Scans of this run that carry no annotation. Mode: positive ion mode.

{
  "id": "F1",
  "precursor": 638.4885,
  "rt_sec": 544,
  "m_z": [635.992, 635.490, 636.492, 626.975, 627.479, 117.091, 629.953, 173.154, 627.981, 231.198, 629.449, 233.173, 115.110, 327.763, 269.720, 337.100, 313.192, 636.819, 243.176, 214.158, 543.395, 291.217, 347.281, 635.653, 487.327, 630.452, 289.237, 369.262, 628.486, 115.079, 445.302, 635.766, 174.158, 405.321],
  "RelativeIntensity": [999, 968, 519, 268, 213, 181, 143, 137, 107, 88, 83, 75, 73, 65, 61, 59, 58, 57, 52, 51, 50, 48, 47, 46, 45, 45, 44, 44, 44, 40, 40, 40, 39, 38]
}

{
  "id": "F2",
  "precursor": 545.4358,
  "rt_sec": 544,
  "m_z": [261.143, 263.732, 317.232, 137.098, 543.409, 117.095, 325.289, 385.358, 105.069, 133.102, 253.210, 262.149, 270.206, 403.389, 530.457, 316.171, 444.339, 199.135, 405.336, 521.317, 543.478, 337.108, 283.261],
  "RelativeIntensity": [999, 787, 787, 756, 756, 726, 696, 696, 636, 636, 636, 636, 636, 636, 636, 605, 605, 575, 575, 575, 575, 514, 484]
}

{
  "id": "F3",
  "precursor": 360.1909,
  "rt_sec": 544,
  "m_z": [163.076, 105.034, 164.080, 106.037, 165.083, 343.160, 299.236],
  "RelativeIntensity": [999, 329, 147, 34, 33, 28, 21]
}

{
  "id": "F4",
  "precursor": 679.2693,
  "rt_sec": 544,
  "m_z": [365.136, 337.105, 366.140, 383.139, 663.452, 338.108, 676.478, 367.137, 664.457, 495.264, 439.204, 327.080, 676.605, 233.176, 607.393, 677.487, 251.050, 328.081, 440.205, 675.518, 356.773, 151.118, 174.159, 265.222, 294.690, 335.185, 364.164, 227.124, 241.220, 267.100, 291.185, 431.272, 99.043, 213.123, 349.272, 428.807],
  "RelativeIntensity": [999, 639, 185, 162, 147, 135, 84, 80, 77, 74, 61, 58, 58, 53, 50, 50, 48, 47, 46, 44, 40, 38, 38, 38, 38, 37, 37, 36, 36, 36, 36, 36, 34, 34, 34, 34]
}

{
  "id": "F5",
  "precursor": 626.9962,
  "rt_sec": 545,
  "m_z": [173.154, 115.111, 231.193, 625.133, 269.718, 328.265, 327.761, 175.133, 270.222, 233.175, 423.361, 624.795, 347.281, 241.200, 307.747, 273.192, 561.398, 291.219, 366.278, 385.804, 330.756, 624.534, 250.197, 270.718, 298.739, 424.361, 545.387, 117.091, 149.133, 619.798, 619.862],
  "RelativeIntensity": [999, 665, 577, 462, 358, 334, 318, 303, 271, 259, 243, 223, 207, 183, 167, 159, 155, 147, 143, 143, 135, 131, 127, 123, 123, 115, 115, 107, 107, 107, 107]
}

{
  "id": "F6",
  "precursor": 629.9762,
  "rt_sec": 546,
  "m_z": [627.480, 173.153, 626.977, 231.194, 628.474, 298.737, 233.175, 269.719, 301.215, 627.975, 243.177, 115.112, 405.321, 117.090, 272.203, 232.203, 241.196, 429.279, 299.245, 473.365, 289.234, 290.239, 385.797, 626.786, 371.244, 474.841, 185.139, 543.386, 212.180, 214.156, 234.179, 311.216],
  "RelativeIntensity": [999, 739, 417, 368, 356, 302, 291, 287, 272, 268, 245, 234, 230, 191, 176, 172, 168, 165, 161, 157, 149, 149, 149, 149, 142, 138, 130, 119, 107, 103, 103, 103]
}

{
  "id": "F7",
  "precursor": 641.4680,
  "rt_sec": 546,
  "m_z": [638.469, 637.967, 638.971, 639.472, 629.453, 630.456, 629.958, 173.154, 301.219, 272.698, 115.112, 175.133, 630.953, 117.090, 369.262, 231.198, 243.175, 371.238, 272.194],
  "RelativeIntensity": [999, 794, 554, 230, 91, 62, 61, 50, 39, 35, 31, 29, 29, 25, 22, 22, 21, 21, 20]
}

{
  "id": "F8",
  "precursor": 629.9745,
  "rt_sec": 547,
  "m_z": [627.478, 626.976, 173.154, 627.979, 269.719, 289.238, 231.196, 270.221, 298.742, 301.216, 214.155, 115.112, 243.179, 233.175, 283.269, 185.134, 272.196, 241.200, 117.091, 299.242, 159.136, 444.347, 175.132, 327.762, 347.278, 405.325, 463.357, 330.237, 255.155, 272.699, 359.257, 487.327, 626.484, 174.146, 232.197, 359.765],
  "RelativeIntensity": [999, 894, 731, 467, 377, 328, 297, 287, 285, 282, 247, 225, 220, 218, 161, 159, 154, 152, 150, 150, 126, 119, 112, 112, 109, 99, 93, 92, 81, 81, 80, 80, 80, 78, 76, 76]
}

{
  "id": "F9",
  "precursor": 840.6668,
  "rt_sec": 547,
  "m_z": [227.200, 228.205, 199.170, 175.137, 255.230, 478.678, 244.168, 227.280, 502.399, 227.011, 229.203, 283.063, 284.811, 639.927, 837.408, 838.640, 355.231, 561.447, 650.431, 662.519, 770.650, 294.117, 365.136, 395.379, 559.378, 135.075, 227.122, 243.944, 532.398, 612.396, 701.578, 215.145, 405.280, 683.896, 795.553, 837.495],
  "RelativeIntensity": [999, 128, 85, 74, 70, 65, 61, 56, 54, 52, 52, 52, 52, 52, 52, 52, 49, 49, 49, 49, 49, 47, 47, 47, 47, 45, 45, 45, 45, 45, 45, 43, 43, 43, 43, 43]
}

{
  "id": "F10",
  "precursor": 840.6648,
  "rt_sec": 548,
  "m_z": [227.201, 199.167, 255.231, 228.201, 200.174, 250.210, 837.542, 744.582, 177.166, 785.630, 229.152, 327.754, 838.099, 108.092, 213.167, 292.234, 598.969, 281.249, 283.267, 774.728, 783.625, 103.075, 121.098, 173.156, 699.557, 838.634, 365.135, 396.249, 627.424, 631.435, 117.088, 136.117, 163.110, 208.146, 216.928, 381.073],
  "RelativeIntensity": [999, 236, 226, 176, 148, 110, 110, 107, 88, 88, 79, 79, 79, 75, 75, 75, 75, 69, 69, 69, 69, 66, 66, 66, 66, 66, 63, 63, 63, 63, 60, 60, 60, 60, 60, 60]
}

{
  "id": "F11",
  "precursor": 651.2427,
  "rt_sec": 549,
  "m_z": [337.106, 338.109, 648.940, 648.437, 649.452, 649.519, 573.435, 649.464, 649.484, 626.973, 339.115, 574.426, 365.132, 397.402, 568.468, 205.122, 369.805, 421.328, 442.392, 305.167, 329.744, 379.253, 649.574, 113.133, 141.093, 162.101, 227.193, 257.228, 133.100, 213.155, 251.126, 253.222, 269.259, 272.203, 325.160, 360.221],
  "RelativeIntensity": [999, 393, 128, 102, 96, 93, 77, 72, 54, 53, 48, 48, 44, 42, 39, 38, 38, 38, 38, 36, 36, 36, 36, 35, 35, 33, 33, 33, 32, 32, 32, 32, 32, 32, 32, 32]
}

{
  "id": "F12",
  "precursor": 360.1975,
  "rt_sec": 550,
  "m_z": [163.076, 105.034, 164.078, 163.112, 74.938],
  "RelativeIntensity": [999, 308, 108, 23, 22]
}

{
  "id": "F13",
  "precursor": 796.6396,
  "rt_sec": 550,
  "m_z": [227.201, 228.203, 365.131, 337.105, 255.234, 229.207, 331.193, 794.580, 589.769, 244.155, 272.699, 380.952, 640.344, 757.563, 225.187, 298.734, 381.931, 700.579, 173.156, 701.565, 214.158, 338.116, 571.416, 791.167, 402.251, 793.606, 249.022, 395.361, 423.852, 447.311, 457.249, 640.454, 704.018, 747.995, 764.606, 791.520],
  "RelativeIntensity": [999, 111, 62, 56, 50, 46, 42, 41, 36, 35, 35, 35, 35, 35, 34, 34, 34, 34, 32, 32, 31, 31, 31, 31, 29, 29, 28, 27, 27, 27, 27, 27, 27, 27, 27, 27]
}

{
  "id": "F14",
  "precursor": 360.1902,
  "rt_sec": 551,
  "m_z": [163.076, 105.033, 164.078, 106.036, 242.951, 189.001],
  "RelativeIntensity": [999, 295, 136, 61, 27, 23]
}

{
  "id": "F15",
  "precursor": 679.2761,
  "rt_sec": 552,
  "m_z": [365.135, 337.105, 366.140, 338.110, 677.509, 367.139, 663.451, 676.594, 676.479, 551.331, 283.262, 243.095],
  "RelativeIntensity": [999, 473, 283, 100, 65, 51, 42, 32, 30, 29, 26, 20]
}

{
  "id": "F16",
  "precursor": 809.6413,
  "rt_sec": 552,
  "m_z": [283.265, 365.135, 173.155, 807.441, 115.113, 538.425, 337.123, 806.586, 643.531, 253.254, 315.171, 725.374, 149.130, 221.142, 233.182, 236.187, 285.264, 326.280, 327.768, 366.166, 503.339, 588.461, 654.941, 117.090, 251.239, 480.385, 767.363, 802.096, 805.620, 807.011, 808.039, 175.129, 255.219],
  "RelativeIntensity": [999, 856, 487, 454, 337, 240, 220, 214, 201, 175, 169, 156, 149, 149, 149, 149, 149, 149, 149, 149, 149, 149, 149, 143, 143, 143, 143, 143, 143, 143, 143, 136, 136]
}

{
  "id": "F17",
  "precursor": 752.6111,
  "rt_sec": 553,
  "m_z": [227.202, 228.204, 337.103, 365.136, 229.206, 750.644, 255.233, 255.153, 222.151, 749.485, 173.167, 233.047, 497.375, 401.271, 750.020, 263.264, 299.243, 121.124, 137.093, 174.159, 751.011, 173.119, 285.214, 437.343, 447.328, 209.119, 267.159, 291.205, 309.220, 324.089, 338.137, 737.607, 749.437, 181.112, 195.068, 479.296],
  "RelativeIntensity": [999, 229, 103, 103, 82, 82, 78, 71, 66, 66, 62, 62, 62, 59, 59, 57, 57, 55, 55, 55, 55, 53, 53, 53, 53, 50, 50, 50, 50, 50, 50, 50, 50, 48, 48, 48]
}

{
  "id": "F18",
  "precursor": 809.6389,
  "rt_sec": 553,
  "m_z": [365.135, 807.548, 283.262, 255.233, 117.090, 173.151, 231.194, 233.174, 227.204, 99.046, 806.574, 806.624, 500.377, 174.160, 807.463, 157.118, 365.254, 606.892, 211.209, 315.192, 503.330, 761.004, 157.093, 176.146, 309.279, 310.273, 349.253, 365.307, 487.317, 545.376, 111.081, 232.023],
  "RelativeIntensity": [999, 701, 572, 500, 338, 338, 314, 266, 258, 218, 218, 218, 209, 193, 193, 185, 185, 185, 177, 177, 177, 177, 169, 169, 169, 169, 169, 169, 169, 169, 161, 161]
}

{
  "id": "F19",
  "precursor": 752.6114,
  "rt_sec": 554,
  "m_z": [227.201, 255.233, 228.206, 199.169, 283.265, 337.103, 266.211, 228.171, 107.080, 256.230, 313.201, 359.972, 108.999, 200.177, 331.230, 749.481, 213.975, 251.151, 297.279, 364.988, 448.898, 539.407, 214.146, 270.985, 339.139, 365.134, 469.341, 481.366, 621.413, 211.151, 235.134, 409.112, 634.977, 750.636, 109.104, 111.079],
  "RelativeIntensity": [999, 183, 164, 132, 114, 69, 58, 56, 54, 54, 54, 54, 52, 52, 52, 52, 50, 50, 50, 50, 50, 50, 47, 47, 47, 47, 47, 47, 47, 45, 45, 45, 45, 45, 43, 43]
}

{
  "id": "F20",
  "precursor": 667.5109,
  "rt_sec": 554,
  "m_z": [664.512, 665.011, 665.515, 173.153, 621.408, 233.174, 298.749, 666.011, 656.499, 117.092, 656.000, 290.239, 619.422, 632.495, 658.473, 429.289, 313.271, 325.204, 365.133, 311.223, 387.273, 241.197, 453.345, 525.374, 124.123, 651.009, 663.809, 285.248, 243.177, 338.115, 380.254, 665.161, 648.688],
  "RelativeIntensity": [999, 821, 560, 266, 189, 164, 158, 153, 139, 117, 114, 103, 103, 103, 97, 94, 92, 92, 89, 86, 86, 80, 75, 75, 72, 72, 72, 69, 67, 67, 67, 67, 64]
}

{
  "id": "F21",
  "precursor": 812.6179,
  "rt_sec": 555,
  "m_z": [810.115, 809.614, 810.615, 365.133, 811.115, 173.153, 117.090, 115.113, 227.195, 366.137, 543.389, 233.179, 809.804, 283.265, 231.192, 121.104, 241.194, 529.369, 810.019, 292.238, 808.694, 269.726, 277.924, 338.715, 810.729, 176.141, 396.372, 214.172, 299.230, 801.103, 232.189, 359.753, 372.243, 598.458, 681.029],
  "RelativeIntensity": [999, 895, 645, 395, 382, 344, 284, 253, 194, 177, 173, 160, 156, 139, 128, 101, 101, 101, 101, 97, 97, 94, 90, 90, 90, 87, 87, 83, 80, 80, 76, 76, 76, 76, 76]
}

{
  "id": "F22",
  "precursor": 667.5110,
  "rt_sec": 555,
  "m_z": [665.011, 664.507, 665.515, 655.994, 173.153, 233.175, 656.495, 666.007, 115.114, 665.464, 117.090, 353.076, 656.996, 325.191, 231.193, 658.476, 309.276, 664.391, 185.132, 283.153, 430.285, 174.149, 651.958, 652.161, 662.494, 213.167, 253.131, 536.286],
  "RelativeIntensity": [999, 700, 673, 244, 235, 204, 179, 162, 160, 158, 147, 141, 107, 80, 78, 67, 65, 63, 61, 59, 59, 57, 55, 55, 55, 53, 53, 53]
}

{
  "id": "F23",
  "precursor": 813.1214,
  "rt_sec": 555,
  "m_z": [810.616, 810.117, 809.615, 365.136, 173.154, 117.088, 811.116, 811.615, 115.075, 283.262, 811.577, 801.089, 175.135, 810.718, 233.177, 543.389, 227.198, 366.132, 331.215, 382.930, 493.256, 247.187, 487.326, 770.015, 133.086, 752.221, 101.100, 202.005, 372.252, 757.630, 115.110, 643.528],
  "RelativeIntensity": [999, 941, 521, 463, 305, 259, 253, 141, 118, 118, 118, 115, 112, 101, 98, 98, 95, 95, 89, 75, 75, 72, 72, 72, 69, 69, 66, 66, 66, 66, 63, 63]
}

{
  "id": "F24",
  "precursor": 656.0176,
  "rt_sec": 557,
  "m_z": [173.153, 411.363, 231.197, 298.738, 115.111, 338.105, 299.243, 117.090, 337.105, 233.174, 283.260, 232.196, 175.134, 653.484, 269.719, 272.200, 653.536, 347.278, 379.248, 359.765, 652.466, 361.242, 309.283, 385.797, 339.112, 289.234, 401.231, 412.368, 203.165, 380.259, 328.764, 365.130, 652.420, 429.278, 619.422, 270.216],
  "RelativeIntensity": [999, 616, 580, 551, 545, 533, 455, 431, 383, 377, 365, 341, 323, 323, 305, 299, 299, 287, 287, 275, 263, 233, 227, 227, 221, 197, 191, 191, 185, 185, 180, 180, 180, 174, 174, 168]
}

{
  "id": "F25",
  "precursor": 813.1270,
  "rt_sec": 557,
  "m_z": [809.618, 810.619, 810.118, 811.114, 811.623, 173.151, 231.196, 291.219, 115.113, 365.138, 337.097, 233.178, 255.158, 482.702, 365.280, 801.596, 227.199, 810.786, 795.536, 429.283, 185.135, 232.198, 175.130, 377.785, 644.522, 669.960],
  "RelativeIntensity": [999, 907, 893, 255, 220, 191, 153, 153, 142, 132, 120, 104, 97, 90, 87, 85, 78, 78, 76, 66, 64, 64, 61, 59, 59, 59]
}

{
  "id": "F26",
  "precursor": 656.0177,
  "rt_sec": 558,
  "m_z": [173.154, 115.111, 231.195, 298.740, 233.173, 337.104, 243.175, 356.782, 269.721, 401.232, 117.091, 327.763, 338.107, 214.158, 339.105, 301.218, 379.250, 385.798, 174.158, 328.775, 359.258, 336.767, 272.192, 380.250, 189.149, 402.220, 653.481, 538.427, 292.217, 357.280, 654.498, 308.245, 289.236, 347.267, 627.995, 291.220],
  "RelativeIntensity": [999, 424, 374, 286, 267, 267, 259, 239, 237, 234, 220, 217, 217, 204, 193, 179, 162, 160, 143, 143, 138, 132, 127, 124, 121, 118, 116, 113, 110, 110, 107, 105, 102, 102, 102, 99]
}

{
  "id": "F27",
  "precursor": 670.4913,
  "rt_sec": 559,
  "m_z": [667.488, 666.987, 667.990, 668.491, 173.154, 658.473, 658.977, 231.196, 115.110, 214.156, 659.479, 387.268],
  "RelativeIntensity": [999, 754, 386, 217, 46, 44, 39, 36, 35, 35, 26, 21]
}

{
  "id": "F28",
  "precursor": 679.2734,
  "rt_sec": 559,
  "m_z": [365.135, 337.103, 366.140, 338.109, 677.452, 117.092, 231.197, 115.111, 675.481, 367.147, 339.111, 676.498, 383.145, 676.992, 233.175, 272.702, 664.449, 214.155, 460.365, 243.180, 269.714, 283.259, 676.615, 361.232, 676.574, 365.086, 420.241, 217.197, 340.121, 233.084, 283.297, 323.238, 661.516, 95.087, 111.083, 284.278],
  "RelativeIntensity": [999, 742, 269, 81, 66, 61, 61, 57, 54, 52, 49, 49, 47, 43, 42, 39, 39, 38, 38, 37, 35, 35, 35, 34, 34, 33, 33, 32, 32, 30, 30, 30, 30, 29, 29, 29]
}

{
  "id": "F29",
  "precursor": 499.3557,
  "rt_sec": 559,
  "m_z": [163.076, 496.385, 454.348, 165.921, 155.127, 299.312, 125.061, 175.016, 95.085, 196.094, 269.863, 300.283, 368.273, 111.119, 152.065, 225.188, 251.201, 280.170, 363.220, 484.417, 214.959, 220.132, 324.333, 323.333, 366.152, 497.393],
  "RelativeIntensity": [999, 911, 764, 735, 676, 676, 646, 646, 617, 617, 617, 617, 617, 588, 588, 588, 588, 588, 588, 588, 558, 558, 558, 470, 441, 411]
}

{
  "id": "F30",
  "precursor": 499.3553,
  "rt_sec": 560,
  "m_z": [365.137, 145.077, 143.075, 107.966, 297.278, 465.391, 467.392, 111.041, 165.082, 226.032, 141.114, 226.957, 312.174, 494.342, 190.895, 250.915, 279.262, 123.939, 145.964, 173.117, 225.214, 313.282, 431.078, 481.409, 497.396],
  "RelativeIntensity": [999, 492, 462, 417, 388, 388, 358, 343, 343, 328, 313, 313, 313, 313, 298, 298, 298, 283, 283, 283, 283, 283, 283, 283, 283]
}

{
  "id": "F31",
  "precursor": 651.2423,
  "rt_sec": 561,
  "m_z": [337.105, 338.110, 411.360, 649.487, 173.152, 339.111, 327.770, 298.742, 649.533, 363.269, 412.362, 231.195, 648.500, 648.967, 337.151, 117.091, 648.553, 291.221, 380.252, 376.210, 217.127, 299.739, 115.109, 255.232, 356.785, 139.079, 189.133, 170.127, 225.184, 294.178, 441.285, 648.002, 173.083, 649.582, 99.079, 405.322],
  "RelativeIntensity": [999, 175, 117, 109, 105, 80, 66, 65, 63, 62, 61, 55, 55, 54, 52, 50, 47, 43, 43, 41, 40, 40, 39, 39, 39, 36, 36, 34, 34, 34, 34, 34, 33, 33, 32, 32]
}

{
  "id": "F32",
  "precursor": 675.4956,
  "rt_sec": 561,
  "m_z": [365.135, 337.105, 338.108, 361.248, 283.258, 672.485, 255.233, 366.141, 673.501, 256.230, 672.526, 309.277, 141.091, 187.153, 333.197, 672.001, 279.262, 673.576, 203.156, 305.245, 318.221, 654.997, 243.097, 250.905, 272.213, 595.970, 659.324, 632.389],
  "RelativeIntensity": [999, 422, 94, 85, 79, 74, 67, 64, 64, 42, 42, 41, 38, 35, 35, 35, 33, 32, 31, 31, 30, 30, 28, 28, 28, 28, 28, 27]
}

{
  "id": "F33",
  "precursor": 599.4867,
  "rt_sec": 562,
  "m_z": [411.363, 412.364, 296.193, 295.190, 277.180, 413.366, 157.101, 195.101, 167.106, 297.273, 109.068, 185.135, 133.100, 252.186, 393.350, 97.106, 113.098, 201.133, 317.173, 365.135, 596.500, 105.073, 145.104, 163.111, 267.244, 328.208, 585.534, 597.386, 164.148, 205.108, 562.531, 563.482, 597.435, 98.102, 105.036, 109.097],
  "RelativeIntensity": [999, 365, 154, 147, 115, 75, 73, 73, 70, 70, 68, 66, 64, 63, 57, 48, 48, 48, 48, 47, 47, 43, 43, 43, 43, 43, 43, 43, 41, 41, 41, 41, 41, 39, 39, 39]
}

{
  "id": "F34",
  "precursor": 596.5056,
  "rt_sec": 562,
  "m_z": [411.362, 295.191, 412.366, 277.183, 157.100, 296.192, 213.164, 195.096, 259.173, 594.445, 593.441, 593.530, 301.221, 594.505, 279.232, 133.102, 278.178, 213.114, 244.165, 337.108, 365.138, 145.111, 249.183, 423.897, 453.383, 107.082, 143.051, 144.075, 183.102, 240.179, 281.252, 293.149, 297.242, 427.351, 519.544, 105.073],
  "RelativeIntensity": [999, 507, 255, 127, 109, 107, 89, 82, 77, 68, 66, 66, 61, 61, 59, 57, 57, 55, 55, 55, 55, 52, 52, 52, 52, 50, 50, 50, 50, 50, 50, 50, 50, 50, 50, 48]
}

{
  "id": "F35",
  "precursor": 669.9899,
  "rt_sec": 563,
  "m_z": [666.989, 667.490, 667.991, 173.153, 658.976, 666.021, 659.478, 658.475, 231.195, 115.112, 666.524, 214.154, 272.196, 243.174, 330.242],
  "RelativeIntensity": [999, 944, 491, 85, 49, 39, 39, 35, 33, 30, 27, 26, 25, 23, 20]
}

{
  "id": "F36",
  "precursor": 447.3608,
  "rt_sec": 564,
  "m_z": [149.023, 167.033, 150.026, 141.165, 277.924, 121.028, 307.192, 168.038, 365.132, 405.360, 433.344, 122.036, 302.080, 245.110, 249.204, 223.121, 433.216, 445.348, 197.975, 226.951, 243.933, 324.200, 158.963, 308.195, 445.380, 107.964, 137.093],
  "RelativeIntensity": [999, 423, 235, 98, 73, 55, 50, 48, 45, 41, 37, 31, 30, 29, 29, 28, 26, 26, 24, 24, 24, 24, 23, 23, 23, 22, 22]
}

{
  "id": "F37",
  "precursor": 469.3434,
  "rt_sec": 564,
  "m_z": [451.366, 207.099, 449.395, 445.832, 155.034, 326.916, 466.382, 239.156, 329.182],
  "RelativeIntensity": [999, 878, 726, 696, 636, 575, 575, 454, 454]
}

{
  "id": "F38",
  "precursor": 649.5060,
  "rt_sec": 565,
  "m_z": [337.105, 338.110, 173.153, 99.075, 646.460, 647.485, 365.131, 231.194, 563.889, 147.116, 366.783, 379.247, 590.411, 602.424, 423.254, 646.546, 113.066, 233.180, 211.153, 311.300, 387.277, 635.578, 137.104, 161.093, 192.942, 299.195, 305.240, 307.189, 353.147, 165.158, 232.195, 335.276, 337.274, 472.863, 524.345, 525.374],
  "RelativeIntensity": [999, 191, 57, 56, 53, 53, 46, 43, 37, 36, 36, 36, 36, 36, 35, 35, 33, 33, 32, 32, 32, 32, 30, 30, 30, 30, 30, 30, 30, 29, 29, 29, 29, 29, 29, 29]
}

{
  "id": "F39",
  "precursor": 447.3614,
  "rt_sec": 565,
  "m_z": [149.024, 167.034, 150.027, 365.136, 307.193, 168.038, 141.163, 93.034, 121.027, 285.231, 405.360, 447.364, 378.341, 399.081, 76.899, 366.136],
  "RelativeIntensity": [999, 273, 142, 70, 59, 57, 44, 40, 35, 23, 23, 22, 21, 21, 20, 20]
}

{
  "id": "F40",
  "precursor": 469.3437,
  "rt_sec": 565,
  "m_z": [175.014, 329.167, 397.239, 133.084, 359.022, 387.257, 467.568, 233.877, 261.110, 421.355],
  "RelativeIntensity": [999, 911, 793, 617, 617, 617, 588, 558, 558, 470]
}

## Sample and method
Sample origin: Homo sapiens
MS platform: maXis
Study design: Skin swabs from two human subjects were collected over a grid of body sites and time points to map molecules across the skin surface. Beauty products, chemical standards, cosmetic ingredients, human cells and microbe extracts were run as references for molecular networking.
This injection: material: skin swab
Project: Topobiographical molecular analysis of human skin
